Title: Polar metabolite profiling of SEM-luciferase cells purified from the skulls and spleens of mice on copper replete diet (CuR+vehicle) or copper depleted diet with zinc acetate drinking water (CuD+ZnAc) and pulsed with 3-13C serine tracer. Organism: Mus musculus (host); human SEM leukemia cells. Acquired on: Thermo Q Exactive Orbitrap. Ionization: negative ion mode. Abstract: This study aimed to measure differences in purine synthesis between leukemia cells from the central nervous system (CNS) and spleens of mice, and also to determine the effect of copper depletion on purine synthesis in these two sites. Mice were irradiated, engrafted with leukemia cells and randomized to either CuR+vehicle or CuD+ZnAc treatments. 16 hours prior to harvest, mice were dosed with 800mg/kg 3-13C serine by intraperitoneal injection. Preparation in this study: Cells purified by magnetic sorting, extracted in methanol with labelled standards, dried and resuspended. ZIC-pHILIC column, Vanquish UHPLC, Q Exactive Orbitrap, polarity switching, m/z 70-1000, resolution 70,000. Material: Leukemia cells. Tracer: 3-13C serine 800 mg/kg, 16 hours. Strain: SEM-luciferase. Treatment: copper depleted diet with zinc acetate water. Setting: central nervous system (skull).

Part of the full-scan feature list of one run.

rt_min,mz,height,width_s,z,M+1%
10.78,100.004,1.7e5,22,-,-
10.80,82.030,2.8e5,58,-,-
10.80,229.987,2.2e5,48,-,-
10.80,377.038,1.7e5,9,-,-
10.82,373.102,3.5e6,12,1,15
10.82,259.023,1.6e6,15,-,-
10.82,343.025,7.9e5,14,-,-
10.82,135.051,6.7e5,72,-,-
10.82,172.959,5.7e5,10,-,-
10.82,539.071,3.2e5,20,-,-
10.82,263.042,2.6e5,30,-,-
10.82,206.031,2.1e5,15,-,-
10.82,171.140,1.9e5,47,-,-
10.84,341.074,2.4e6,16,1,12
10.84,88.988,2.0e6,28,-,-
10.84,367.053,1.8e6,31,1,17
10.84,451.075,6.1e5,18,-,-
10.84,166.055,4.1e5,114,-,-
10.84,186.047,2.7e5,7,-,-
10.84,731.067,2.1e5,12,-,-
10.84,395.084,2.0e5,22,-,-
10.84,108.046,1.7e5,12,-,-
10.86,245.031,1.5e6,16,-,-
10.86,241.060,4.8e5,24,-,-
10.86,357.048,4.7e5,14,-,-
10.86,175.017,3.6e5,38,-,-
10.86,465.090,2.2e5,34,-,-
10.86,435.080,2.1e5,34,-,-
10.86,203.057,2.0e5,9,-,-
10.86,115.077,1.8e5,17,-,-
10.88,742.073,1.1e6,14,1,25
10.88,275.014,3.0e5,59,-,-
10.88,293.052,2.9e5,31,-,-
10.88,174.013,2.4e5,34,-,-
10.88,265.149,2.1e5,35,-,-
10.88,136.962,1.8e5,20,-,-
10.90,111.009,4.1e6,5,-,-
10.90,425.082,3.5e6,13,1,19
10.90,303.018,1.1e6,14,-,-
10.90,275.042,9.3e5,25,-,-
10.90,429.090,8.7e5,13,-,-
10.90,288.918,7.0e5,164,-,-
10.90,309.508,5.8e5,12,-,-
10.90,246.991,2.9e5,8,-,-
10.90,304.062,2.9e5,40,-,-
10.90,173.082,2.5e5,58,-,-
10.90,447.064,2.3e5,10,-,-
10.90,116.007,1.7e5,16,-,-
10.92,138.002,2.5e5,47,-,-
10.92,233.031,2.5e5,18,-,-
10.92,351.058,2.4e5,23,-,-
10.92,495.081,2.4e5,20,-,-
10.92,229.036,1.9e5,27,-,-
10.92,246.034,1.8e5,9,-,-
10.92,139.040,1.4e5,17,-,-
10.94,335.008,2.8e6,15,1,8
10.94,275.089,1.1e6,10,-,-
10.94,334.011,7.5e5,14,-,-
10.94,295.032,6.5e5,14,-,-
10.94,343.033,4.7e5,14,-,-
10.94,263.022,3.5e5,13,-,-
10.94,135.036,3.3e5,21,-,-
10.94,318.095,2.8e5,15,-,-
10.94,302.021,2.6e5,14,-,-
10.96,149.010,1.3e6,15,-,-
10.96,319.013,7.2e5,14,-,-
10.96,337.023,4.8e5,13,-,-
10.96,213.041,4.0e5,20,-,-
10.96,291.017,3.0e5,10,-,-
10.96,318.016,2.7e5,12,-,-
10.96,185.046,2.1e5,9,-,-
10.96,449.059,2.0e5,7,-,-
10.96,203.020,1.7e5,20,-,-
10.96,286.030,1.6e5,14,-,-
10.96,225.041,1.6e5,17,-,-
10.98,349.056,4.7e5,15,-,-
10.98,313.021,3.5e5,17,-,-
10.98,319.032,2.3e5,29,-,-
10.98,159.067,2.1e5,29,-,-
10.98,210.983,2.0e5,14,-,-
10.98,254.989,1.6e5,8,-,-
11.00,303.084,2.1e6,13,1,14
11.00,323.063,5.4e5,21,-,-
11.00,408.061,5.4e5,37,-,-
11.00,285.074,4.3e5,10,-,-
11.00,284.269,3.1e5,20,-,-
11.00,231.052,3.0e5,22,-,-
11.00,273.026,2.5e5,42,-,-
11.00,207.031,2.5e5,70,-,-
11.00,128.010,2.3e5,29,-,-
11.00,362.995,2.0e5,44,-,-
11.00,160.026,1.9e5,8,-,-
11.00,171.103,1.8e5,17,-,-
11.00,259.972,1.7e5,17,-,-
11.00,144.067,1.6e5,21,-,-
11.00,163.077,1.5e5,13,-,-
11.00,426.042,1.3e5,17,-,-
11.02,78.959,2.3e6,17,-,-
11.02,285.026,9.4e5,19,-,-
11.02,206.968,4.0e5,15,-,-
11.02,580.961,3.4e5,15,-,-
11.02,321.002,2.7e5,53,-,-
11.02,610.036,2.4e5,9,-,-
11.02,370.980,1.5e5,6,-,-
11.03,423.995,9.9e5,13,-,-
11.03,426.071,8.8e5,24,-,-
11.03,235.047,4.3e5,20,-,-
11.03,377.014,3.6e5,16,-,-
11.03,249.062,2.5e5,24,-,-
11.03,260.126,2.3e5,14,-,-
11.03,154.048,1.7e5,31,-,-
11.03,361.019,1.6e5,5,-,-
11.03,139.023,1.4e5,14,-,-
11.05,88.988,2.6e6,9,-,-
11.05,265.057,6.4e5,15,-,-
11.05,505.066,4.3e5,13,-,-
11.05,178.993,3.6e5,64,-,-
11.05,116.960,1.8e5,34,-,-
11.05,108.046,1.7e5,8,-,-
11.05,124.017,1.7e5,14,-,-
11.05,151.039,1.6e5,7,-,-
11.05,395.025,1.3e5,22,-,-
11.07,322.046,2.0e6,15,1,11
11.07,189.504,3.6e5,17,-,-
11.07,428.029,1.9e5,9,-,-
11.07,95.014,1.8e5,16,-,-
11.07,153.986,1.5e5,17,-,-
11.07,522.080,1.5e5,15,-,-
11.09,380.017,1.9e6,16,1,8
11.09,286.920,1.6e6,92,1,13
11.09,168.981,1.1e6,10,-,-
11.09,232.011,2.8e5,32,-,-
11.09,461.905,2.5e5,45,-,-
11.09,476.075,2.2e5,9,-,-
11.09,300.050,2.1e5,8,-,-
11.09,94.993,2.0e5,30,-,-
11.09,266.090,1.6e5,15,-,-
11.11,477.071,5.7e5,17,-,-
11.11,339.058,4.5e5,32,-,-
11.11,261.062,2.7e5,53,-,-
11.11,295.068,2.2e5,46,-,-
11.11,221.031,2.0e5,7,-,-
11.11,146.018,1.9e5,39,-,-
11.13,365.038,8.2e5,21,-,-
11.13,523.076,5.4e5,20,-,-
11.13,426.939,3.9e5,20,-,-
11.13,541.087,3.8e5,24,-,-
11.13,91.040,2.7e5,29,-,-
11.13,247.058,2.2e5,16,-,-
11.13,195.030,2.2e5,37,-,-
11.13,147.050,2.1e5,16,-,-
11.13,385.064,2.1e5,38,-,-
11.13,158.010,1.6e5,14,-,-
11.13,127.040,1.5e5,8,-,-
11.13,123.057,1.5e5,8,-,-
11.13,94.030,1.3e5,13,-,-
11.15,305.052,9.1e5,14,-,-
11.15,257.031,2.4e5,27,-,-
11.17,125.995,6.2e5,72,-,-
11.17,270.993,3.9e5,15,-,-
11.17,269.213,2.5e5,44,-,-
11.17,200.003,1.5e5,10,-,-
11.17,113.000,1.3e5,13,-,-
11.19,337.042,2.9e5,32,-,-
11.19,210.983,1.8e5,10,-,-
11.19,215.978,1.5e5,27,-,-
11.21,313.005,3.3e6,19,1,8
11.21,197.997,1.2e6,50,-,-
11.21,205.036,9.1e5,12,-,-
11.21,312.009,8.4e5,21,-,-
11.21,393.050,7.5e5,19,-,-
11.21,193.036,6.1e5,19,-,-
11.21,392.055,3.2e5,15,-,-
11.21,304.080,2.3e5,15,-,-
11.21,237.027,2.2e5,19,-,-
11.21,101.036,2.1e5,8,-,-
11.21,349.043,1.7e5,7,-,-
11.21,154.948,1.5e5,7,-,-
11.23,409.100,1.5e6,22,1,17
11.23,279.037,8.4e5,15,-,-
11.23,390.983,4.9e5,25,-,-
11.23,289.069,4.8e5,13,-,-
11.23,441.071,4.1e5,9,-,-
11.23,140.981,2.4e5,8,-,-
11.23,180.031,1.9e5,44,-,-
11.23,407.064,1.9e5,14,-,-
11.23,130.040,1.8e5,14,-,-
11.23,271.058,1.8e5,12,-,-
11.23,246.043,1.4e5,6,-,-
11.25,643.121,3.1e5,10,-,-
11.25,115.077,2.6e5,49,-,-
11.25,373.044,2.1e5,8,-,-
11.25,127.052,1.6e5,15,-,-
11.25,167.005,1.4e5,12,-,-
11.25,222.041,1.4e5,8,-,-
11.27,381.049,5.8e5,28,-,-
11.27,304.997,4.9e5,13,-,-
11.27,88.985,3.9e5,9,-,-
11.27,485.060,1.9e5,8,-,-
11.29,236.024,1.4e6,14,-,-
